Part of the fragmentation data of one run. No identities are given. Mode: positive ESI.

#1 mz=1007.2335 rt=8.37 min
* 174.014:13
* 222.164:12
* 226.917:13
* 301.887:12
* 334.153:12
* 378.138:11
* 379.129:12
* 392.711:11
* 410.862:12
* 528.290:15
* 556.948:12
* 832.339:12
* 840.580:12
* 939.590:100
* 940.604:55
* 941.594:15
* 942.580:24
* 942.616:12
* 1004.257:13
* 1004.671:15
* 1005.229:20
* 1005.673:12

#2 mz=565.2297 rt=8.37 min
* 158.957:10
* 173.052:11
* 173.078:9
* 224.874:11
* 226.950:26
* 247.900:9
* 281.300:10
* 282.278:21
* 299.309:12
* 311.060:12
* 324.904:11
* 331.227:10
* 494.330:15
* 507.322:9
* 514.186:13
* 529.393:11
* 546.081:10
* 562.363:11
* 562.391:18
* 562.421:10
* 562.863:10
* 563.370:100

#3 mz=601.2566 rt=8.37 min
* 133.977:53
* 153.089:50
* 158.074:54
* 158.966:61
* 194.995:78
* 235.149:62
* 329.227:73
* 362.906:53
* 367.253:50
* 388.283:77
* 396.194:58
* 423.259:74
* 440.689:58
* 474.366:49
* 504.399:49
* 532.337:58
* 541.385:50
* 546.975:68
* 552.331:85
* 584.712:65
* 598.900:100
* 599.443:80

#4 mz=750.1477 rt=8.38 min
* 387.208:4
* 653.316:6
* 693.348:20
* 694.350:12
* 695.345:8
* 696.353:5
* 709.378:100
* 710.381:49
* 711.379:53
* 712.380:19

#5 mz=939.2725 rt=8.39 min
* 117.101:98
* 158.965:89
* 172.115:79
* 201.109:98
* 211.016:77
* 221.049:75
* 226.950:88
* 323.918:81
* 324.115:86
* 375.260:79
* 382.469:88
* 385.308:100
* 407.295:75
* 413.229:79
* 442.249:86
* 472.288:77
* 503.331:79
* 527.293:84
* 618.826:95
* 661.374:84
* 662.416:79
* 761.441:82

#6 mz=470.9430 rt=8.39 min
* 116.053:14
* 116.078:6
* 128.149:6
* 129.140:6
* 129.983:9
* 132.981:8
* 172.115:48
* 173.117:9
* 197.980:8
* 210.003:9
* 210.075:8
* 240.211:7
* 261.877:9
* 287.041:6
* 291.904:7
* 300.985:6
* 331.818:9
* 385.187:6
* 428.277:8
* 466.952:9
* 469.321:8
* 469.386:100

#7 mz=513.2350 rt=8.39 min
* 106.956:90
* 123.116:80
* 172.114:76
* 173.112:74
* 213.077:86
* 229.126:88
* 249.293:98
* 252.987:67
* 264.023:65
* 304.114:82
* 308.793:71
* 315.089:78
* 319.787:82
* 334.801:88
* 371.165:65
* 401.301:67
* 403.392:67
* 443.837:88
* 449.275:76
* 453.774:76
* 510.339:100
* 511.275:94

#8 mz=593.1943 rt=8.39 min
* 124.087:35
* 149.059:80
* 158.954:34
* 167.074:35
* 173.080:42
* 195.064:47
* 213.001:37
* 213.073:66
* 226.950:35
* 321.209:39
* 421.273:39
* 465.015:36
* 479.260:70
* 480.267:38
* 495.809:39
* 533.384:100
* 534.309:38
* 534.384:78
* 535.344:41
* 546.391:35
* 563.326:44
* 591.372:87

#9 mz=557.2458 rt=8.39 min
* 135.008:87
* 158.956:69
* 171.096:69
* 178.062:78
* 217.918:78
* 221.109:81
* 252.879:100
* 301.060:78
* 311.290:74
* 416.192:80
* 437.161:85
* 441.333:78
* 452.389:93
* 468.334:69
* 473.344:76
* 487.358:78
* 489.289:69
* 526.042:74
* 530.850:69
* 554.362:96
* 554.668:78
* 555.507:69

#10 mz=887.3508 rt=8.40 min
* 108.945:30
* 184.893:34
* 217.104:30
* 226.956:37
* 335.256:30
* 378.819:27
* 402.214:27
* 421.132:29
* 474.105:28
* 532.737:27
* 645.410:44
* 712.394:34
* 714.474:27
* 752.445:27
* 753.843:32
* 775.383:27
* 775.534:99
* 776.518:100
* 822.555:27
* 823.468:31
* 871.572:29
* 883.715:36

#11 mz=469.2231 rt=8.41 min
* 116.053:34
* 124.083:15
* 131.163:15
* 165.138:15
* 172.114:100
* 173.119:37
* 221.971:17
* 242.289:16
* 266.009:14
* 271.323:15
* 284.008:15
* 287.035:18
* 288.159:18
* 314.912:15
* 330.189:15
* 331.405:15
* 388.895:18
* 395.232:16
* 402.222:15
* 464.479:20
* 467.323:23
* 469.230:17

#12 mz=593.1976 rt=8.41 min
* 121.063:29
* 129.070:31
* 171.057:33
* 178.054:40
* 193.062:29
* 195.062:44
* 211.063:33
* 213.074:33
* 223.063:30
* 298.215:31
* 344.972:31
* 346.786:31
* 350.137:32
* 477.327:31
* 479.263:44
* 481.283:43
* 501.770:38
* 533.381:41
* 534.390:37
* 579.205:31
* 590.053:33
* 591.382:100

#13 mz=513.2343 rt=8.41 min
* 122.096:95
* 172.116:66
* 184.888:66
* 184.972:61
* 226.951:80
* 229.883:70
* 233.075:66
* 255.052:75
* 279.801:78
* 305.156:66
* 382.341:68
* 395.168:75
* 399.186:64
* 411.286:63
* 421.381:64
* 429.085:81
* 437.303:63
* 441.320:66
* 461.896:71
* 509.337:100
* 510.829:95
* 511.329:66

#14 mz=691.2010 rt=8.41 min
* 107.963:26
* 133.105:19
* 177.090:25
* 187.074:31
* 205.086:86
* 207.103:31
* 210.078:20
* 233.077:55
* 234.082:26
* 251.092:100
* 252.094:37
* 269.104:27
* 325.162:33
* 407.158:26
* 519.279:26
* 519.327:20
* 580.337:20
* 621.386:26
* 631.434:35
* 632.476:23
* 654.323:19
* 689.506:70

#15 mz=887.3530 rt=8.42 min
* 107.971:46
* 175.134:60
* 189.090:40
* 217.107:93
* 219.124:48
* 226.950:57
* 237.112:45
* 253.887:45
* 366.037:53
* 645.417:46
* 665.420:45
* 774.402:41
* 775.524:100
* 776.532:60
* 777.546:70
* 804.475:46
* 867.019:45
* 874.583:45
* 875.001:44
* 884.541:42
* 885.648:63
* 885.688:58

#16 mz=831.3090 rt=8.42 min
* 123.939:65
* 150.974:48
* 158.964:69
* 191.066:53
* 197.972:48
* 226.952:93
* 243.947:91
* 263.719:47
* 265.073:48
* 267.085:63
* 280.881:55
* 352.898:51
* 522.160:49
* 607.330:100
* 608.374:51
* 645.375:54
* 720.470:47
* 721.489:59
* 786.574:53
* 810.952:51
* 827.560:47
* 829.434:54

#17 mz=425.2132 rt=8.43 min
* 158.054:50
* 189.968:32
* 214.113:28
* 301.157:92
* 301.220:65
* 309.268:92
* 359.207:95
* 367.825:28
* 370.299:77
* 371.092:57
* 384.469:55
* 385.179:92
* 388.809:77
* 417.489:12
* 418.302:92
* 422.211:32
* 422.248:100
* 423.017:82

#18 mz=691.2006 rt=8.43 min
* 205.086:63
* 223.095:67
* 226.950:23
* 233.081:50
* 251.092:100
* 269.098:60
* 279.154:26
* 291.081:20
* 307.145:22
* 308.159:26
* 325.164:32
* 407.162:31
* 519.287:29
* 520.312:28
* 576.368:24
* 579.318:22
* 631.417:59
* 632.404:22
* 685.442:20
* 687.474:24
* 687.956:25
* 689.504:58

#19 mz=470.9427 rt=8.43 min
* 116.054:55
* 120.986:15
* 122.856:12
* 128.138:14
* 129.149:17
* 129.990:13
* 158.964:26
* 172.115:92
* 173.121:24
* 174.103:12
* 174.119:18
* 228.913:11
* 246.908:14
* 249.067:11
* 268.019:11
* 286.017:16
* 348.367:11
* 420.201:15
* 439.111:14
* 454.063:13
* 463.458:14
* 469.387:100

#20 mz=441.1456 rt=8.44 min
* 149.104:49
* 184.897:67
* 185.893:53
* 253.259:38
* 288.940:39
* 305.156:38
* 309.332:39
* 315.160:66
* 363.172:48
* 365.748:54
* 369.155:61
* 371.167:57
* 371.460:28
* 372.170:100
* 380.145:54
* 393.347:52
* 438.249:67
* 438.311:23
* 438.765:49
* 439.241:46
* 439.491:34

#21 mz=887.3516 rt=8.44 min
* 122.107:36
* 173.122:34
* 226.953:79
* 241.082:32
* 243.933:30
* 294.023:28
* 330.243:30
* 437.295:35
* 551.266:30
* 551.313:29
* 566.122:35
* 604.556:37
* 651.416:31
* 663.399:48
* 664.404:34
* 756.545:30
* 775.532:100
* 776.527:52
* 821.574:46
* 862.232:34
* 878.077:30
* 884.638:36

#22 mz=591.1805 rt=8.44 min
* 98.069:47
* 165.053:59
* 167.069:56
* 178.089:49
* 193.123:82
* 195.064:51
* 214.089:52
* 222.140:51
* 299.040:48
* 304.145:58
* 309.330:69
* 320.870:46
* 335.211:50
* 345.941:54
* 479.261:68
* 487.312:61
* 521.269:46
* 531.362:56
* 560.006:54
* 588.421:63
* 589.346:50
* 589.428:100

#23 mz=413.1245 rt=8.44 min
* 116.050:26
* 128.966:39
* 139.998:31
* 153.001:50
* 216.136:27
* 225.959:49
* 261.130:43
* 273.166:45
* 291.044:39
* 297.346:48
* 301.140:46
* 314.997:27
* 326.323:33
* 343.123:38
* 371.155:100
* 372.170:35
* 373.162:22
* 389.166:27
* 393.884:10
* 410.467:33

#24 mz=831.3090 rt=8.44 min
* 106.079:60
* 175.076:68
* 226.953:60
* 248.064:61
* 256.143:60
* 346.130:67
* 386.180:61
* 415.036:64
* 430.917:72
* 441.298:92
* 448.815:71
* 459.192:71
* 487.209:75
* 607.347:88
* 608.384:63
* 693.689:65
* 719.458:87
* 720.480:100
* 722.471:60
* 759.543:76
* 780.490:72
* 805.350:73

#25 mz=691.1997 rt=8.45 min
* 159.080:28
* 187.077:53
* 188.082:15
* 189.089:37
* 205.085:46
* 206.088:15
* 223.094:25
* 233.080:27
* 251.091:100
* 253.108:22
* 269.101:32
* 308.152:16
* 408.168:17
* 519.294:15
* 520.290:17
* 571.378:17
* 628.456:25
* 631.407:39
* 632.412:26
* 633.418:14
* 688.468:23
* 689.489:41

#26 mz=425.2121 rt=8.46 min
* 118.975:55
* 171.000:84
* 172.847:9
* 172.954:73
* 209.101:56
* 357.140:100
* 376.336:82
* 394.345:55
* 423.209:76
* 423.262:82

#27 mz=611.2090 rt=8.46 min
* 107.964:38
* 111.083:34
* 126.865:45
* 132.988:33
* 135.006:30
* 145.066:39
* 243.942:32
* 269.098:31
* 282.269:31
* 283.259:34
* 292.111:30
* 311.291:31
* 331.205:36
* 387.224:30
* 435.394:39
* 444.234:33
* 478.845:31
* 576.888:45
* 601.335:30
* 609.031:33
* 609.351:100
* 609.397:40

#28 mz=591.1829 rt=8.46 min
* 137.065:40
* 167.064:39
* 173.080:74
* 184.885:49
* 211.059:36
* 212.061:32
* 217.081:34
* 285.119:39
* 290.884:45
* 291.227:32
* 307.113:49
* 309.327:40
* 388.247:39
* 402.074:31
* 479.255:100
* 525.293:31
* 530.350:32
* 587.433:36
* 587.563:32
* 588.416:41
* 589.386:54
* 589.435:40

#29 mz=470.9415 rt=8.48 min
* 114.925:12
* 116.053:79
* 117.050:12
* 121.076:13
* 128.142:11
* 129.989:12
* 138.071:11
* 171.964:12
* 172.116:100
* 173.119:21
* 174.114:15
* 177.065:10
* 184.888:9
* 268.101:11
* 288.032:9
* 289.039:10
* 312.101:12
* 335.319:10
* 441.183:10
* 468.460:13
* 469.339:16
* 469.387:12

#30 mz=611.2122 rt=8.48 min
* 129.983:29
* 184.892:29
* 209.888:30
* 221.168:29
* 222.096:33
* 241.089:31
* 255.221:35
* 281.050:36
* 283.265:56
* 302.209:38
* 381.229:30
* 385.953:32
* 529.408:33
* 541.413:30
* 543.750:30
* 577.186:33
* 579.273:33
* 579.364:31
* 590.077:41
* 607.394:30
* 608.368:30
* 609.333:100

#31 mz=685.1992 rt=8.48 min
* 181.049:78
* 195.076:69
* 199.136:65
* 202.050:76
* 242.115:83
* 243.940:68
* 245.144:69
* 305.171:100
* 308.149:68
* 343.215:74
* 347.157:71
* 357.219:81
* 389.269:68
* 404.199:69
* 492.867:64
* 516.320:79
* 605.433:71
* 607.458:64
* 630.392:82
* 649.853:79
* 652.230:72
* 674.084:75

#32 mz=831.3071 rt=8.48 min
* 119.141:65
* 194.126:69
* 226.950:57
* 232.896:57
* 240.098:58
* 265.074:63
* 267.083:67
* 303.147:56
* 307.086:57
* 311.022:56
* 349.207:55
* 359.200:58
* 361.100:62
* 391.234:58
* 391.309:63
* 419.011:100
* 441.304:63
* 565.417:56
* 592.366:73
* 607.347:70
* 721.480:71
* 829.610:57

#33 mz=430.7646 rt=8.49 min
* 97.114:31
* 119.084:33
* 149.024:29
* 156.948:27
* 158.967:33
* 177.091:31
* 212.065:4
* 226.945:13
* 270.184:28
* 274.744:19
* 310.307:33
* 311.293:100
* 312.299:29
* 342.228:36
* 345.176:19
* 365.193:30
* 371.169:31
* 411.319:15
* 429.246:34

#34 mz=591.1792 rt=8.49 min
* 123.081:43
* 139.913:43
* 151.035:36
* 166.081:39
* 223.064:37
* 281.185:53
* 286.199:41
* 291.225:37
* 353.729:44
* 385.230:46
* 419.242:56
* 477.358:42
* 482.267:42
* 525.276:42
* 531.378:100
* 587.541:65
* 588.549:61
* 588.849:43
* 589.412:59
* 589.431:92
* 589.574:59
* 589.675:62

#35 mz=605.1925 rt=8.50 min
* 151.072:43
* 152.082:18
* 161.063:41
* 179.072:53
* 197.078:38
* 203.178:16
* 207.064:41
* 225.074:100
* 226.087:25
* 227.083:17
* 267.104:17
* 320.867:21
* 322.162:23
* 381.148:34
* 493.277:67
* 494.273:28
* 495.273:22
* 546.384:20
* 601.460:31
* 602.513:18
* 603.444:35
* 603.481:22

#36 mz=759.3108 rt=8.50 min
* 128.038:20
* 145.966:18
* 157.018:17
* 226.949:33
* 265.966:34
* 355.877:16
* 376.259:18
* 399.382:18
* 423.198:28
* 511.919:18
* 535.329:100
* 536.333:42
* 615.519:18
* 647.444:81
* 648.464:35
* 649.464:18
* 719.997:17
* 756.522:64
* 756.874:18
* 757.029:46
* 757.521:32
* 759.318:19

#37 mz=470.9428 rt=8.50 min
* 106.067:14
* 112.063:10
* 116.022:13
* 116.052:37
* 129.986:13
* 158.964:11
* 162.058:8
* 166.024:11
* 170.101:9
* 172.115:100
* 173.117:20
* 174.108:10
* 184.883:9
* 184.983:10
* 200.867:8
* 208.071:10
* 265.967:9
* 281.939:10
* 313.272:11
* 337.081:12
* 396.158:10
* 469.383:23

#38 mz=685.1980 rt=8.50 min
* 129.991:55
* 188.145:39
* 189.992:32
* 200.145:28
* 204.237:31
* 218.154:32
* 234.147:28
* 236.956:27
* 251.083:35
* 261.134:30
* 262.148:32
* 269.216:35
* 272.127:35
* 305.195:28
* 308.152:36
* 318.149:28
* 516.338:100
* 574.341:30
* 576.356:28
* 628.451:71
* 683.115:30
* 683.410:83

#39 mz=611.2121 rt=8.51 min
* 158.964:66
* 164.083:60
* 184.895:71
* 191.939:54
* 268.972:50
* 283.263:49
* 284.258:78
* 299.072:49
* 368.219:56
* 374.204:57
* 417.030:50
* 441.229:54
* 482.184:60
* 539.511:49
* 546.380:49
* 552.599:49
* 588.694:79
* 608.428:68
* 608.473:50
* 609.341:100
* 609.426:91
* 611.219:64

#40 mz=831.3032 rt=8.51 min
* 107.967:98
* 173.086:59
* 209.064:47
* 221.086:84
* 233.078:48
* 244.939:47
* 265.072:100
* 265.964:67
* 267.261:56
* 273.159:53
* 336.665:63
* 391.270:79
* 425.132:48
* 490.316:49
* 561.962:51
* 607.339:96
* 647.449:52
* 663.450:56
* 664.440:48
* 719.475:71
* 720.505:59
* 720.847:54

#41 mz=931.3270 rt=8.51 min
* 158.967:66
* 204.109:39
* 205.129:38
* 219.086:40
* 241.095:37
* 250.990:42
* 259.091:50
* 274.958:40
* 323.114:51
* 324.115:43
* 345.146:40
* 369.882:37
* 439.153:45
* 516.441:38
* 572.414:45
* 587.375:43
* 644.415:48
* 647.367:37
* 759.470:43
* 816.545:39
* 872.587:37
* 928.690:100

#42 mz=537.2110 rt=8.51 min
* 122.098:57
* 129.984:75
* 142.052:57
* 185.105:97
* 199.105:75
* 206.010:50
* 231.958:65
* 235.057:55
* 252.876:48
* 258.852:52
* 282.277:67
* 286.051:77
* 368.127:47
* 372.159:45
* 397.320:48
* 412.288:62
* 479.312:58
* 479.543:53
* 480.311:53
* 495.291:65
* 501.748:98
* 534.349:100

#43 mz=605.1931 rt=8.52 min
* 105.072:9
* 133.065:18
* 151.075:14
* 161.060:45
* 162.063:16
* 179.070:38
* 189.058:24
* 197.081:11
* 207.066:34
* 225.076:100
* 226.080:15
* 321.136:12
* 377.195:8
* 381.151:17
* 432.252:9
* 433.258:22
* 493.278:55
* 494.280:13
* 545.380:50
* 546.387:12
* 602.429:19
* 603.440:17

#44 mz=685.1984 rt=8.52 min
* 128.959:29
* 129.982:35
* 138.116:36
* 174.121:32
* 244.134:46
* 283.271:30
* 288.057:33
* 288.137:36
* 308.154:64
* 325.267:30
* 383.404:30
* 404.215:33
* 479.491:31
* 514.317:42
* 516.325:100
* 520.351:50
* 574.336:36
* 619.460:32
* 628.457:87
* 660.740:39
* 667.248:34
* 683.557:51

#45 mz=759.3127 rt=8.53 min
* 128.036:14
* 129.982:16
* 159.177:20
* 216.928:24
* 243.946:22
* 245.942:15
* 338.160:16
* 405.183:26
* 414.335:14
* 492.336:15
* 503.385:15
* 535.320:25
* 535.819:16
* 647.446:37
* 648.444:58
* 649.447:21
* 686.959:18
* 691.428:20
* 740.482:16
* 756.521:28
* 757.021:100
* 757.498:32

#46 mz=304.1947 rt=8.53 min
* 171.075:25
* 200.139:30
* 212.234:100
* 213.234:27
* 214.182:24
* 257.119:19
* 272.144:19
* 272.998:5
* 273.162:11
* 275.153:17
* 276.018:9
* 287.899:10
* 288.057:9
* 289.170:7
* 302.153:17
* 302.277:25

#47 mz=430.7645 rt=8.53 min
* 125.074:6
* 158.964:48
* 158.989:61
* 162.126:37
* 184.885:24
* 196.203:6
* 233.780:51
* 243.076:50
* 311.295:100
* 312.295:32
* 312.320:77
* 340.341:58
* 346.404:51
* 371.226:37
* 377.290:6
* 400.201:39

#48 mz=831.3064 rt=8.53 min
* 129.987:94
* 173.071:64
* 200.864:49
* 218.926:50
* 226.947:54
* 249.078:100
* 253.098:48
* 291.972:48
* 293.175:47
* 336.931:42
* 347.965:49
* 358.156:43
* 391.279:84
* 403.081:52
* 477.191:46
* 569.346:50
* 592.350:43
* 607.350:55
* 710.379:44
* 719.466:82
* 828.279:54
* 828.611:51

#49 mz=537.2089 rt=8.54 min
* 153.052:76
* 158.974:73
* 190.999:88
* 216.092:82
* 278.205:63
* 282.283:92
* 285.166:67
* 303.074:86
* 309.283:69
* 327.179:61
* 337.794:65
* 363.794:55
* 369.132:100
* 422.072:80
* 447.269:73
* 489.329:67
* 494.503:59
* 501.850:59
* 505.392:61
* 534.358:88
* 535.252:65
* 535.312:63

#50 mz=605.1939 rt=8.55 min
* 133.065:19
* 137.062:6
* 151.074:11
* 161.061:38
* 179.072:27
* 189.055:25
* 197.080:9
* 207.066:37
* 208.064:6
* 225.077:100
* 226.079:8
* 227.081:8
* 321.135:12
* 432.246:6
* 433.253:51
* 434.256:7
* 493.274:16
* 494.279:7
* 495.285:7
* 545.380:33
* 546.383:16
* 603.438:8

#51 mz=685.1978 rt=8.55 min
* 107.969:41
* 158.965:67
* 169.084:47
* 205.087:46
* 216.139:41
* 283.248:48
* 297.283:60
* 308.148:100
* 384.127:41
* 404.208:52
* 460.931:46
* 497.580:55
* 519.368:80
* 520.363:75
* 548.462:45
* 620.537:44
* 628.476:49
* 651.413:48
* 683.442:92
* 683.537:82
* 683.577:48
* 685.207:53

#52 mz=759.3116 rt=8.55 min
* 107.976:40
* 158.965:36
* 175.029:37
* 216.925:38
* 311.071:63
* 318.196:37
* 397.043:52
* 405.190:42
* 406.193:36
* 492.342:55
* 535.326:98
* 536.321:56
* 548.131:44
* 605.493:41
* 606.478:38
* 647.452:76
* 648.453:92
* 673.501:34
* 690.476:34
* 756.527:100
* 757.022:94
* 757.529:65

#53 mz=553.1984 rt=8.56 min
* 108.995:27
* 128.955:23
* 140.951:22
* 148.937:24
* 158.962:27
* 176.068:26
* 252.937:18
* 298.356:24
* 299.344:19
* 385.196:18
* 448.804:21
* 471.844:18
* 519.454:24
* 522.348:28
* 525.217:24
* 535.825:22
* 544.661:21
* 550.630:100
* 551.234:20
* 551.304:20
* 551.370:79
* 551.625:90

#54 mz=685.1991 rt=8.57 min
* 175.954:64
* 216.101:76
* 216.134:83
* 239.179:60
* 242.103:60
* 318.671:81
* 327.082:57
* 333.078:63
* 362.179:76
* 383.139:96
* 389.323:58
* 489.312:78
* 516.327:58
* 519.359:90
* 552.318:69
* 576.339:64
* 576.598:59
* 583.866:63
* 615.465:58
* 666.411:65
* 683.440:77
* 683.569:100

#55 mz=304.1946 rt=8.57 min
* 201.073:5
* 212.239:100
* 220.066:7
* 238.073:36
* 238.094:21
* 261.108:35
* 271.071:5
* 291.177:31

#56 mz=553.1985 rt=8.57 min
* 129.987:25
* 135.004:17
* 146.952:18
* 186.081:18
* 279.146:17
* 280.064:28
* 296.331:18
* 297.364:22
* 298.344:22
* 299.345:20
* 313.188:22
* 351.133:18
* 363.218:26
* 425.215:23
* 431.476:22
* 482.285:18
* 483.264:20
* 519.394:19
* 535.622:19
* 550.627:100
* 551.373:18
* 551.635:49

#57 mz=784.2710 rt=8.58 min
* 107.075:6
* 122.097:100
* 123.097:14
* 124.087:6
* 204.972:4
* 226.951:9
* 272.167:7
* 273.153:6
* 282.147:7
* 301.156:6
* 318.160:4
* 346.163:6
* 371.165:5
* 439.212:8
* 452.809:5
* 493.287:5
* 554.353:6
* 596.305:5
* 620.041:5
* 666.455:6
* 685.435:5
* 726.485:11

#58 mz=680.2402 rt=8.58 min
* 175.024:22
* 247.143:19
* 290.271:20
* 311.321:22
* 327.070:20
* 368.016:20
* 383.142:47
* 384.142:30
* 439.209:58
* 440.197:38
* 495.266:73
* 496.263:51
* 551.324:100
* 552.326:47
* 553.337:33
* 598.387:20
* 607.395:53
* 650.401:21
* 663.468:20
* 677.484:23
* 678.485:33
* 678.680:22

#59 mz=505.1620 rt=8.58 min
* 128.959:69
* 142.931:41
* 155.064:72
* 184.888:58
* 199.147:48
* 233.036:53
* 252.870:72
* 260.995:47
* 268.959:44
* 281.111:53
* 357.242:42
* 366.243:42
* 371.162:69
* 393.221:97
* 437.233:45
* 438.241:78
* 439.199:94
* 474.298:61
* 502.373:42
* 502.425:44
* 503.347:66
* 503.375:100

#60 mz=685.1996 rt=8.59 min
* 308.154:52
* 552.331:100
* 665.435:43
* 683.514:48

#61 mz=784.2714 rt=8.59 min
* 106.063:5
* 107.075:12
* 122.097:100
* 123.099:17
* 124.086:13
* 246.080:4
* 254.154:7
* 255.163:4
* 272.164:5
* 282.149:7
* 300.160:5
* 328.157:4
* 346.163:10
* 439.197:5
* 531.277:4
* 554.346:4
* 607.380:5
* 614.374:10
* 674.391:4
* 686.446:5
* 726.488:5
* 782.544:4

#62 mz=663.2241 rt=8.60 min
* 147.121:8
* 226.956:13
* 251.045:11
* 272.735:11
* 307.092:7
* 307.111:7
* 327.083:19
* 355.374:8
* 383.139:51
* 384.140:10
* 428.376:8
* 439.201:50
* 439.729:8
* 440.205:25
* 494.193:7
* 495.266:100
* 496.270:33
* 551.325:47
* 552.325:16
* 601.492:8
* 608.379:11
* 661.477:24

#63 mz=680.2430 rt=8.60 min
* 128.963:17
* 147.121:29
* 307.100:23
* 327.076:25
* 383.144:63
* 384.144:35
* 439.203:73
* 440.199:28
* 466.428:17
* 495.265:80
* 496.269:67
* 498.281:17
* 551.324:70
* 552.332:44
* 607.391:100
* 608.397:21
* 609.386:31
* 663.449:51
* 664.447:26
* 677.456:25
* 677.474:34
* 678.462:36

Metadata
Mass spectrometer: maXis
Material: natural product library compound MLS001304016
Run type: standard
Method: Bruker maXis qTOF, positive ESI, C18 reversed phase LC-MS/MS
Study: NIH Natural Products Library
MassIVE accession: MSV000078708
